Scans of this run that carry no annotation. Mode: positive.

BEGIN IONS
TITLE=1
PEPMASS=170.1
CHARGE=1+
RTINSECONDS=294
56.0 35
84.2 27
112.2 73
115.1 100
129.1 41
138.1 13
147.1 31
170.2 41
170.3 48
170.3 19
END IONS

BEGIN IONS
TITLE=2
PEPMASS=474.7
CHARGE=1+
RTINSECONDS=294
95.3 6
173.5 24
173.6 10
177.4 6
220.4 17
268.2 6
312.5 100
313.5 12
460.0 7
474.7 37
END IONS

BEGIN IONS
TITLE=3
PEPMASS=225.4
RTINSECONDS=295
93.2 12
94.2 13
118.1 36
162.1 14
179.3 15
184.3 15
207.4 77
225.4 41
225.4 100
225.4 21
END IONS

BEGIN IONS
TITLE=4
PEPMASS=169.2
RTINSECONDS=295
67.1 3
79.1 6
81.2 4
95.2 14
97.2 3
123.2 15
125.2 6
151.2 5
169.2 100
169.3 10
END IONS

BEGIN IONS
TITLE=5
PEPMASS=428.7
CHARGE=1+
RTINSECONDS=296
69.1 10
87.1 14
89.1 32
99.1 14
111.2 19
129.2 11
133.2 23
155.2 12
411.6 100
412.6 19
END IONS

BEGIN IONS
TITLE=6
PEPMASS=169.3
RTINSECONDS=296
79.1 13
95.2 21
97.2 7
112.2 18
123.2 37
125.2 10
151.2 7
169.2 100
169.3 13
169.3 8
END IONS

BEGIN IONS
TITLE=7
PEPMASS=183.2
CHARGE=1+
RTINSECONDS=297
57.0 18
58.1 22
73.0 18
99.1 17
114.1 100
119.1 45
132.1 52
142.1 18
160.1 20
183.4 20
END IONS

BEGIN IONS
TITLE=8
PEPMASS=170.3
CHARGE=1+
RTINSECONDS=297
57.1 4
84.2 32
112.2 100
115.1 4
170.3 20
END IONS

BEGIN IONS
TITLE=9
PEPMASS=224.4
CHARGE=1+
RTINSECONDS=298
58.1 13
79.1 19
93.2 62
114.1 84
121.2 23
132.1 16
142.1 46
160.1 19
165.2 42
224.4 100
END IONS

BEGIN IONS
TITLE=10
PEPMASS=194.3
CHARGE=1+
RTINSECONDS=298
58.1 3
107.2 2
112.1 3
112.1 1
135.2 13
137.2 14
150.2 2
176.3 3
194.3 100
194.3 3
END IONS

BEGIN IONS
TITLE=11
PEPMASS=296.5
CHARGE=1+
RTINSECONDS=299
87.1 34
89.1 31
103.1 66
131.2 20
173.5 16
175.3 16
204.3 100
279.4 24
296.4 52
296.5 98
END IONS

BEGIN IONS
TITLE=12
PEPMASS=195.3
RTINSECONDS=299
73.0 15
89.1 69
110.1 22
114.1 26
133.2 24
136.2 17
138.2 60
195.3 90
195.3 100
195.3 38
END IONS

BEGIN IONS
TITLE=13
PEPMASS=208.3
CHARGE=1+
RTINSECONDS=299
85.0 73
103.1 16
121.1 7
126.1 11
144.1 15
151.2 16
167.3 13
190.3 11
208.3 100
208.4 9
END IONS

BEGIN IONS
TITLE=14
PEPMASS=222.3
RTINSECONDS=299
58.1 17
91.1 10
112.1 10
119.2 14
135.2 12
163.2 9
178.3 10
204.3 20
222.3 35
222.4 100
END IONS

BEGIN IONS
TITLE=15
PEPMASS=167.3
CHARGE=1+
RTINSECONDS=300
56.1 4
57.1 3
81.2 3
84.1 22
85.0 9
107.2 3
109.2 3
126.2 21
167.3 100
167.3 6
END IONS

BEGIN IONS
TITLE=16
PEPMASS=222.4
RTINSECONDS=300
58.1 22
91.1 15
112.1 16
119.2 19
135.2 14
163.2 8
178.3 14
204.3 20
222.3 49
222.4 100
END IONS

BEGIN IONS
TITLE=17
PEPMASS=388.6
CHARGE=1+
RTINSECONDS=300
87.1 3
89.1 100
133.2 73
134.2 5
177.3 23
221.4 4
283.5 5
327.5 5
371.6 59
372.6 11
END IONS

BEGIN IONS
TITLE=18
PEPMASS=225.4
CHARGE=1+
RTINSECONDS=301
71.1 27
99.1 100
107.2 33
109.2 22
123.2 28
149.2 19
167.3 30
183.3 35
225.4 19
225.4 20
END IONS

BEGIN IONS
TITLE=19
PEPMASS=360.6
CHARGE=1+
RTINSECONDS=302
166.3 12
184.3 71
202.3 100
203.3 12
226.4 9
234.4 15
252.4 10
270.4 23
288.5 21
360.6 61
END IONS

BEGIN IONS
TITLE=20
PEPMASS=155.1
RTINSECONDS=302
55.1 4
71.1 2
73.0 10
73.1 12
91.0 10
114.1 14
114.2 6
132.1 3
155.3 2
155.3 100
END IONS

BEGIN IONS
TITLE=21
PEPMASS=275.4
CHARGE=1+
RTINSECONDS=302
69.1 6
84.1 30
86.2 100
130.2 10
146.3 64
184.3 7
198.3 6
212.3 6
258.4 13
275.4 11
END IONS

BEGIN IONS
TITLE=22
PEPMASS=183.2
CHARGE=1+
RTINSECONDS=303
57.0 17
73.0 11
99.1 17
114.1 100
119.1 28
123.2 10
132.1 15
142.1 14
183.3 20
183.4 11
END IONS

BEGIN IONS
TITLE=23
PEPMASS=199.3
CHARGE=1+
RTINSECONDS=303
56.0 38
74.2 100
93.2 25
95.1 81
100.2 23
115.1 82
135.2 28
163.2 27
181.3 62
199.4 57
END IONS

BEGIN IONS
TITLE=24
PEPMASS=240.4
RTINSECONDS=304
70.1 100
95.1 6
99.1 5
135.2 6
163.2 6
173.5 10
181.3 21
240.4 12
240.4 7
240.4 41
END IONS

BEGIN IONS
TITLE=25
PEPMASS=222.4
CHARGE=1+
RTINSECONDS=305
58.1 17
79.1 25
93.2 76
114.1 100
121.2 31
132.1 50
142.1 36
155.1 17
160.1 59
165.2 50
END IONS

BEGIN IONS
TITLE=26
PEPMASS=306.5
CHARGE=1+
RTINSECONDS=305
137.2 6
137.2 23
171.3 4
173.5 2
173.5 6
246.4 3
274.4 59
288.5 4
306.5 100
306.5 7
END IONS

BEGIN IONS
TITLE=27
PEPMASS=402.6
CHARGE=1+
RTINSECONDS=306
87.1 30
89.1 70
103.1 100
131.2 13
133.2 55
147.2 15
175.3 11
177.3 18
385.6 58
386.6 12
END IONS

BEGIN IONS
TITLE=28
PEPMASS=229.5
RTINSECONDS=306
58.1 6
72.1 10
81.2 7
133.2 6
173.5 15
184.3 24
184.4 28
199.3 7
229.4 18
229.5 100
END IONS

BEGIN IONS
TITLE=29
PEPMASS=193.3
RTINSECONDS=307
59.1 100
87.1 7
105.2 7
108.1 36
133.2 8
135.2 8
152.1 12
173.5 11
193.3 10
193.3 57
END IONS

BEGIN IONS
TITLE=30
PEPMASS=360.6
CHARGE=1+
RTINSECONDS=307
72.2 7
88.2 57
138.2 19
156.3 26
174.3 51
252.4 7
270.4 15
288.5 26
342.6 10
360.6 100
END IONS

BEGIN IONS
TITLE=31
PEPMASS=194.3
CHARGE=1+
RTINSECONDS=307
58.1 10
71.0 4
107.2 4
112.1 10
112.1 5
135.2 45
149.2 5
176.3 6
194.3 100
194.3 10
END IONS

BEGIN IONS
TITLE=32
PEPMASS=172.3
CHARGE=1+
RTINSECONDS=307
67.1 8
69.1 13
71.1 4
109.2 100
127.2 27
END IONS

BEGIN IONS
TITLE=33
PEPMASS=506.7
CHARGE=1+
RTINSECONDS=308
125.2 17
171.3 11
173.5 9
173.5 26
189.3 24
227.4 75
228.4 17
245.4 100
246.4 21
471.6 27
END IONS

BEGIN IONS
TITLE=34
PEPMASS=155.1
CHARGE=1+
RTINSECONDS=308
67.1 29
69.1 29
73.0 24
73.1 39
91.0 24
109.2 88
114.1 37
114.2 27
132.1 17
155.3 100
END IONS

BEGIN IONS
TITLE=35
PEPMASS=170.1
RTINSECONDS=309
56.0 28
100.2 85
112.2 21
115.1 100
129.1 35
138.1 23
147.1 23
170.3 24
170.3 21
170.3 44
END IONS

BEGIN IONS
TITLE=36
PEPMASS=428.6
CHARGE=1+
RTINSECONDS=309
83.2 6
111.2 5
157.2 10
175.3 22
213.3 55
214.3 5
231.4 100
232.4 9
249.4 4
END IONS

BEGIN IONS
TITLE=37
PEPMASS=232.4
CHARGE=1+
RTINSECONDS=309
106.1 18
134.2 16
150.1 14
158.2 6
168.1 6
186.3 99
214.4 33
232.3 6
232.4 5
232.4 100
END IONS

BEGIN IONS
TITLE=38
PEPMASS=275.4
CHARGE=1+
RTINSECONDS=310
84.1 34
86.2 100
130.2 9
146.3 78
184.3 6
198.3 6
212.3 8
258.4 14
275.4 14
END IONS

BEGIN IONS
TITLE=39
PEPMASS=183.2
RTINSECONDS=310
73.0 23
114.1 100
119.1 43
124.2 48
132.1 62
142.1 18
155.1 17
165.3 21
183.3 64
183.4 17
END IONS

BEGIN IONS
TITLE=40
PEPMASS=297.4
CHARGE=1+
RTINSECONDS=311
168.3 15
173.5 18
252.4 17
256.5 31
279.4 33
279.5 12
280.4 12
297.4 100
297.5 30
297.5 18
END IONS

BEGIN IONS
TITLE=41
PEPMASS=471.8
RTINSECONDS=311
87.1 18
89.1 31
99.1 11
111.2 11
133.2 26
155.2 11
173.5 15
358.6 16
455.7 99
471.8 100
END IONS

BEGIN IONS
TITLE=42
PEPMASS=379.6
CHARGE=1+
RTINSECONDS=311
71.2 6
105.1 5
140.5 4
173.5 10
173.5 10
204.3 5
232.3 80
233.3 16
250.3 100
251.3 13
END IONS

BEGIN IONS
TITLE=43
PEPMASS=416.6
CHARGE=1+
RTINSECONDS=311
87.1 11
103.1 100
103.2 17
146.8 9
147.2 14
173.5 13
323.5 16
353.5 19
399.6 15
416.6 10
END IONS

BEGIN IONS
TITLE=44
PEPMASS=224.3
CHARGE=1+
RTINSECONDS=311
58.1 15
79.1 17
93.2 61
114.1 69
121.2 24
132.1 38
142.1 23
160.1 43
165.2 39
224.4 100
END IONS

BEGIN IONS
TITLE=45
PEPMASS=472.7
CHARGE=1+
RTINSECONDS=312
87.1 26
89.1 48
99.1 24
111.2 16
133.2 29
155.2 19
212.3 53
455.7 100
456.7 20
472.8 17
END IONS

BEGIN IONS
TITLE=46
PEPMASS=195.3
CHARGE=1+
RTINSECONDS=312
72.0 14
89.1 69
92.1 56
110.1 28
114.1 36
133.2 19
138.2 70
195.3 100
195.3 29
195.3 23
END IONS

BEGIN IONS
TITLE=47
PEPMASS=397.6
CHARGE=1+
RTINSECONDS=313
83.2 8
97.2 23
125.2 40
143.2 27
173.5 15
217.4 100
218.4 12
290.3 5
313.4 7
342.4 5
END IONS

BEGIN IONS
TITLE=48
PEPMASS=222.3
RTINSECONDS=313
58.1 19
91.1 10
108.2 10
112.1 10
119.2 19
135.2 11
178.3 11
204.3 23
222.3 34
222.4 100
END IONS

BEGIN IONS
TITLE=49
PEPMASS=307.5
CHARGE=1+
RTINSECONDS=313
216.3 4
229.4 13
247.4 4
275.4 100
276.4 6
289.4 6
307.5 46
END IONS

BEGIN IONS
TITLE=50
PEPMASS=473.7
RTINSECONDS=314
73.5 6
89.1 8
133.2 6
155.3 8
173.5 10
173.5 11
212.3 100
213.3 8
296.1 6
456.7 19
END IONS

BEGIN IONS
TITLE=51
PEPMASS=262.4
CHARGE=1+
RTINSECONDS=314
69.1 14
86.2 12
149.2 14
174.2 5
199.3 5
202.3 17
217.3 43
220.3 22
234.4 16
262.4 100
END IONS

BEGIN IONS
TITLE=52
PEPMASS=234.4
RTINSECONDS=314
69.1 25
108.1 30
149.2 27
152.1 20
173.5 17
217.3 51
234.4 50
234.4 18
234.4 100
234.5 16
END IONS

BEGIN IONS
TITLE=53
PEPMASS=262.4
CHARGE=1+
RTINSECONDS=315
69.1 29
86.2 28
87.2 18
138.2 22
180.3 42
204.3 28
219.3 100
222.3 59
236.4 44
246.4 19
END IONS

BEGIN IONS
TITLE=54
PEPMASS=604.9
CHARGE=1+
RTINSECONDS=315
100.0 4
125.2 8
173.5 26
189.3 19
227.4 46
228.4 5
232.0 4
245.4 100
246.4 19
407.6 11
END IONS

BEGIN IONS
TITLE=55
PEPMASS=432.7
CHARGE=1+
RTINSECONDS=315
87.1 6
89.1 100
133.2 79
177.3 24
221.4 6
327.5 4
371.6 4
415.7 74
416.7 12
432.7 9
END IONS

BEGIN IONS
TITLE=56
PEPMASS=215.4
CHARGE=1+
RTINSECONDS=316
73.1 16
86.1 36
98.2 5
101.2 23
101.2 9
114.2 6
115.2 100
128.2 5
183.3 9
215.4 64
END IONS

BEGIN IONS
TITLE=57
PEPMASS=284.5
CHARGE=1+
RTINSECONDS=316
59.1 85
89.1 7
103.2 100
147.2 12
267.4 19
284.4 4
284.5 6
284.5 14
284.5 5
284.6 15
END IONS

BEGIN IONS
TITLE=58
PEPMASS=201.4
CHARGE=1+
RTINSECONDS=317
79.1 11
82.1 3
107.2 7
115.1 4
124.2 36
152.3 8
169.3 7
170.3 34
173.5 5
201.4 100
END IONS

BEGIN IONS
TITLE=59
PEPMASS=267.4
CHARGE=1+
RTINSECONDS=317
59.1 100
103.2 77
106.2 11
147.2 9
173.5 9
207.3 8
250.4 9
267.4 11
267.4 19
267.5 8
END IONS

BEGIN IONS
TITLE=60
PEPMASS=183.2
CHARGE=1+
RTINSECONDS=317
97.2 8
101.2 40
114.1 31
119.1 16
125.2 9
132.1 18
137.2 8
142.1 8
165.3 8
183.4 100
END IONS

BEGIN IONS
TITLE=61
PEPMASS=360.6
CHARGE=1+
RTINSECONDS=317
99.1 24
136.2 44
156.3 20
173.5 18
174.3 49
225.4 22
270.4 19
288.5 47
360.6 26
360.6 100
END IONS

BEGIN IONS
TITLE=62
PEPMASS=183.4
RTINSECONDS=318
73.0 7
101.2 40
114.1 35
119.1 14
123.2 9
125.2 9
132.1 13
142.1 8
183.3 11
183.4 100
END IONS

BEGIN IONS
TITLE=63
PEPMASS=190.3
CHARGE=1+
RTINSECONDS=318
82.1 15
87.1 12
100.1 35
105.1 20
105.2 18
108.1 22
110.1 18
128.1 100
148.2 18
174.3 63
END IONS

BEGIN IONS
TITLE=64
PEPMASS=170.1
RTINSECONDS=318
55.1 10
56.0 31
97.1 28
115.1 100
129.1 43
147.1 17
170.2 9
170.3 24
170.3 10
170.3 9
END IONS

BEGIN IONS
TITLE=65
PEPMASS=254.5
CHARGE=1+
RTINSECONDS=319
70.1 2
71.2 2
72.2 4
85.2 14
170.3 13
194.3 3
198.3 10
254.4 5
254.4 2
254.5 100
END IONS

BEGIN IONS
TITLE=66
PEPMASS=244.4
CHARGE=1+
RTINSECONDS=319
55.1 18
79.1 16
83.2 18
97.2 41
107.2 30
125.2 42
135.2 18
152.3 17
170.3 100
244.4 16
END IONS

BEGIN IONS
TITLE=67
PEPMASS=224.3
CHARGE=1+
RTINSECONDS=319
79.1 20
93.2 60
114.1 67
121.2 22
132.1 33
142.1 21
160.1 39
165.2 39
206.4 16
224.4 100
END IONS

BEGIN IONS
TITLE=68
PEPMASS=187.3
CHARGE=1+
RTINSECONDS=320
67.1 8
79.1 30
81.2 40
95.2 74
105.2 16
123.2 100
141.2 14
151.2 20
169.3 10
187.3 9
END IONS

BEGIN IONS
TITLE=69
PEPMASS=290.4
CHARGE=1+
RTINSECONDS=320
82.1 9
105.1 21
119.2 3
150.2 8
168.3 100
272.4 4
290.4 79
END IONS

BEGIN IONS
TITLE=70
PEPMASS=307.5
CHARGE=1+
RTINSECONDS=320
173.5 4
216.3 4
229.4 14
261.4 3
275.4 13
289.4 100
290.4 6
307.5 58
307.5 4
END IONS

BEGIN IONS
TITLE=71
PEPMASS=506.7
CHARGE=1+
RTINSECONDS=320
97.2 4
125.2 10
171.3 5
189.3 25
227.4 72
228.4 11
245.4 100
246.4 17
471.6 15
472.6 4
END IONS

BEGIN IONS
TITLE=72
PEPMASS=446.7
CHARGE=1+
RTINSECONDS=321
87.1 24
89.1 58
103.1 100
133.2 56
173.5 14
175.3 10
177.3 18
429.7 74
430.7 10
446.7 12
END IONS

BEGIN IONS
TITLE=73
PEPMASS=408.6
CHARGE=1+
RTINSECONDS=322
167.3 6
168.3 6
173.5 14
173.5 7
212.3 11
305.4 17
306.4 66
307.4 14
365.6 100
366.6 20
END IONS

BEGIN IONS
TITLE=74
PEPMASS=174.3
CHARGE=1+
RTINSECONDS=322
55.1 18
83.2 8
97.2 10
100.2 100
125.2 8
174.3 17
END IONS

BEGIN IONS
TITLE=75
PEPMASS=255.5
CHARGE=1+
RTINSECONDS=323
165.3 60
166.3 8
173.5 5
179.3 7
219.3 6
219.4 17
237.3 5
237.4 78
255.4 17
255.5 100
END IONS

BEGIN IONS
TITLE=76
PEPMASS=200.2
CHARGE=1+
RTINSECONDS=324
56.0 53
91.0 8
115.1 100
126.1 8
129.1 8
136.1 21
138.1 27
154.1 19
159.1 25
177.1 12
END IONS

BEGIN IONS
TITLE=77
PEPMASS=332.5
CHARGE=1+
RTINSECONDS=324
149.2 48
150.2 8
173.5 11
265.4 13
272.5 8
274.5 12
283.4 8
314.5 39
332.5 9
332.6 100
END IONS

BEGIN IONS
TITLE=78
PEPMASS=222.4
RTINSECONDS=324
58.1 10
119.2 11
135.2 8
162.3 14
163.2 5
178.3 7
190.3 38
204.3 7
222.3 21
222.4 100
END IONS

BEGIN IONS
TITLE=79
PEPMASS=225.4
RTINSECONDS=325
93.2 11
114.1 11
118.1 36
151.3 100
162.1 12
166.2 11
207.4 88
225.4 34
225.4 14
225.4 56
END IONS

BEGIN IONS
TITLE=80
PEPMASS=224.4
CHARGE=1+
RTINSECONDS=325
58.1 14
79.1 19
93.2 62
114.1 70
121.2 27
132.1 34
142.1 23
160.1 35
165.2 41
224.4 100
END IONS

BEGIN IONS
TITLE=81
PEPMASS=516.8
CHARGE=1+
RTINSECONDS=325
87.1 19
89.1 46
99.1 25
133.2 46
155.2 17
173.5 19
305.5 13
355.6 19
499.8 100
500.8 33
END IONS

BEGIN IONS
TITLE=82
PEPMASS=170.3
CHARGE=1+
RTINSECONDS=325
55.1 100
79.1 38
83.2 57
97.2 60
107.2 58
124.2 34
125.2 53
135.2 24
142.3 24
170.3 53
END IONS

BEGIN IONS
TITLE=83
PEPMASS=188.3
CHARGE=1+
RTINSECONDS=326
55.1 39
79.1 17
83.2 26
97.2 39
107.2 37
125.2 38
135.2 22
142.3 22
152.3 19
170.3 100
END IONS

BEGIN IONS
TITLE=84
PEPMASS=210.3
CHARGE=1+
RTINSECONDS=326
97.1 9
115.1 22
129.1 24
146.2 17
147.1 9
173.5 9
192.3 11
210.3 100
210.3 13
210.4 12
END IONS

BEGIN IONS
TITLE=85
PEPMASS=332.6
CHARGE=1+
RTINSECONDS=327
149.2 39
158.3 17
173.5 13
173.5 8
256.4 8
296.5 12
314.5 54
315.5 7
332.5 7
332.6 100
END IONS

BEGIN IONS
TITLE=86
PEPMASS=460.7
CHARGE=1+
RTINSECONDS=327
87.1 9
89.1 15
103.1 100
103.2 10
133.2 9
147.2 14
235.4 10
397.6 15
443.7 22
460.7 18
END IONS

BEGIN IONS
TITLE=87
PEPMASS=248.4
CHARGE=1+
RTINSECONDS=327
85.0 4
136.2 4
150.2 10
164.3 3
174.3 5
188.3 13
202.3 20
230.4 21
248.4 3
248.4 100
END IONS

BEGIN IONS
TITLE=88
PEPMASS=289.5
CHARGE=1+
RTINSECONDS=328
69.1 5
84.1 36
86.2 100
116.2 3
144.2 16
146.3 77
184.3 5
212.3 10
272.4 12
289.5 14
END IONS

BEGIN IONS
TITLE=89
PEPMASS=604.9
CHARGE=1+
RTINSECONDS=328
85.1 3
125.2 4
171.3 3
189.3 15
227.4 48
228.4 7
245.4 100
246.4 14
263.4 6
407.6 3
END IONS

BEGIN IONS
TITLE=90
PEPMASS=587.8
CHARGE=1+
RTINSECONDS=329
126.8 6
171.3 11
173.5 25
173.6 13
189.3 12
227.4 53
228.4 9
229.4 16
245.4 100
246.4 16
END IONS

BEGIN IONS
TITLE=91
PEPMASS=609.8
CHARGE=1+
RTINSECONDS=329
94.7 3
121.3 3
135.2 3
173.5 5
173.5 15
173.6 3
210.3 3
251.9 3
447.6 15
609.8 100
END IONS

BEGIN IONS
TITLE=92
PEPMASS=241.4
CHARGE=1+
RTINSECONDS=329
81.2 5
95.2 11
101.2 100
123.2 18
132.1 10
141.2 11
160.1 5
173.5 6
178.2 10
241.4 59
END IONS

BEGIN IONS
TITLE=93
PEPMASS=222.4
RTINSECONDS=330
58.1 12
91.1 7
112.1 6
119.2 11
135.2 7
163.2 6
178.3 8
204.3 25
222.3 24
222.4 100
END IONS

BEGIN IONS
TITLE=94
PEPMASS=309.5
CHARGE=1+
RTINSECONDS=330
84.1 18
120.2 100
121.2 8
130.2 5
131.2 4
163.2 4
180.3 70
186.3 9
292.4 7
309.5 6
END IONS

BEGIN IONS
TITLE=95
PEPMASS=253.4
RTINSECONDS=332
165.3 25
166.3 16
173.5 7
193.4 24
198.3 7
207.4 4
235.4 29
235.4 24
253.4 48
253.4 100
END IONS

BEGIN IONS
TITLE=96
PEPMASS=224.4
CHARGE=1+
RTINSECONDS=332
58.1 10
86.1 25
118.1 22
126.2 19
127.2 21
168.3 78
169.3 26
169.3 100
193.3 15
207.4 17
END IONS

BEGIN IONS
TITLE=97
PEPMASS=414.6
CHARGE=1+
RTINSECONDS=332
86.2 11
104.2 76
125.1 5
146.8 6
184.3 100
304.5 8
396.6 8
396.6 6
414.6 55
414.7 10
END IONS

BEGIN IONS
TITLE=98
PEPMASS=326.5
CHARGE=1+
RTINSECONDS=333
80.1 21
140.2 14
156.3 19
161.3 13
175.3 14
202.3 16
207.3 18
280.4 100
326.5 76
326.6 17
END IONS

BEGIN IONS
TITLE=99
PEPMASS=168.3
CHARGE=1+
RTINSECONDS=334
58.1 18
69.1 9
83.1 10
85.1 6
86.1 44
102.2 6
109.1 14
126.2 43
168.3 100
168.3 4
END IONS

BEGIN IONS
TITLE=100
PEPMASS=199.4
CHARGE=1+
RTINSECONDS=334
56.0 11
73.0 3
74.2 9
97.1 7
115.1 22
129.1 2
136.1 9
159.1 8
181.3 10
199.4 100
END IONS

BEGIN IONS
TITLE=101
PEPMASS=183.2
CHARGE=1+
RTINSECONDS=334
57.0 17
73.0 19
114.1 100
119.1 55
132.1 51
140.2 20
142.1 25
155.1 31
160.1 18
183.4 22
END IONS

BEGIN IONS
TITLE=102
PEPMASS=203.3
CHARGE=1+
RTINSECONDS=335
55.1 13
71.1 14
76.1 16
83.2 17
88.1 3
104.1 3
121.2 93
160.3 3
188.3 6
203.3 100
END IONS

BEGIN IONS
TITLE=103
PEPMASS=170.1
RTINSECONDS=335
56.0 36
97.1 26
115.1 100
129.1 50
138.1 11
147.1 13
170.3 17
170.3 11
170.3 10
170.3 14
END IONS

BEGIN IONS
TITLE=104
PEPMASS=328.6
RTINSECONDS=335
59.1 100
99.1 25
103.2 71
147.2 54
173.5 28
283.2 11
311.5 20
328.4 7
328.5 15
328.6 21
END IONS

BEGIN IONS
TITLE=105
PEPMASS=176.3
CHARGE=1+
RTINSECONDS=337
52.5 3
115.1 3
135.2 3
147.3 3
161.3 6
173.5 4
173.5 6
176.2 12
176.3 15
176.3 100
END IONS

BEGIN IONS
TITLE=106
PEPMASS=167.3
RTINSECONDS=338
70.1 42
81.2 3
85.0 13
98.2 11
103.1 3
107.2 3
109.2 4
149.2 3
167.3 100
167.3 17
END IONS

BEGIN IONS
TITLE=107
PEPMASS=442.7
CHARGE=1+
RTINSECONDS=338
125.2 9
171.3 10
173.5 4
189.3 14
227.4 51
228.4 5
245.4 100
246.4 9
407.6 3
END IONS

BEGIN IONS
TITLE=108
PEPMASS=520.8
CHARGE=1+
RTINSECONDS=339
87.1 7
89.1 100
90.2 6
133.2 81
134.2 6
177.3 27
221.4 6
503.8 55
504.8 24
520.8 23
END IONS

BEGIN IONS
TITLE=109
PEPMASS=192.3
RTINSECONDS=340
100.1 6
105.1 4
110.1 4
128.1 23
174.3 18
177.3 6
192.3 100
192.3 8
192.4 25
192.4 9
END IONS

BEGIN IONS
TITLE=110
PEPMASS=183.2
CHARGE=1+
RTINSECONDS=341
73.0 26
114.1 100
119.1 53
132.1 56
142.1 27
155.1 21
160.1 18
173.5 15
183.3 17
183.4 16
END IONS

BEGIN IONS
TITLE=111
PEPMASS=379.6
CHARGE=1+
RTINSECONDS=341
71.2 5
142.4 5
173.5 16
204.3 6
232.3 84
233.3 15
250.3 100
251.3 11
362.6 5
379.5 5
END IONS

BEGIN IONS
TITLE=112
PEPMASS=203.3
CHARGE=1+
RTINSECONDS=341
55.1 16
71.1 11
76.1 16
83.2 21
121.2 100
203.3 100
END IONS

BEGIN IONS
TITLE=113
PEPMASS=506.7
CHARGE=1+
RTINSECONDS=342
139.2 6
157.2 9
175.3 7
189.3 31
213.3 12
231.4 7
245.4 100
246.4 13
471.6 20
472.6 8
END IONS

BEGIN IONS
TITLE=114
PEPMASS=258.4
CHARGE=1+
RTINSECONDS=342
173.5 4
199.3 2
212.3 2
214.3 27
238.7 2
240.3 12
258.4 100
258.4 3
258.4 4
258.5 3
END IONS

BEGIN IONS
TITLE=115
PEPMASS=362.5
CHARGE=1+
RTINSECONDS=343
146.8 3
173.5 7
232.3 11
245.3 4
250.3 11
302.4 4
362.5 100
362.6 9
362.6 5
362.6 3
END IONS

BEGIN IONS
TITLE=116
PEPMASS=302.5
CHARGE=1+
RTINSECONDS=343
150.2 13
161.3 6
173.5 18
238.1 5
246.4 37
267.4 7
284.4 15
302.5 100
302.5 9
302.5 5
END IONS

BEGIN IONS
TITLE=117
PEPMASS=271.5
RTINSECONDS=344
99.2 29
109.2 2
210.3 1
225.4 17
271.4 15
271.5 100
END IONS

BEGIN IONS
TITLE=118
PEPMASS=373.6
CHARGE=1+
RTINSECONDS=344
114.2 55
115.2 4
173.5 4
173.5 12
228.4 100
229.4 11
242.4 4
245.4 6
355.6 17
373.6 24
END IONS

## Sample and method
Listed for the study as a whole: Synechococcus, environmental samples
Acquired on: Orbitrap ID-X
Study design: Interlaboratory comparison of LC-MS analysis of marine dissolved organic matter and algal extracts. Samples include algal extracts (A), a mixture (M), and dilutions/mixtures thereof, with blanks and QC mixes measured in triplicate in positive mode.
Extract: PPL solid-phase extraction
Material: algal extract
Method: Orbitrap ID-X, positive mode, MS2
Data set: DOM Interlab-LCMS 2021 - lab13
Tags: DOM, Interlab study
MassIVE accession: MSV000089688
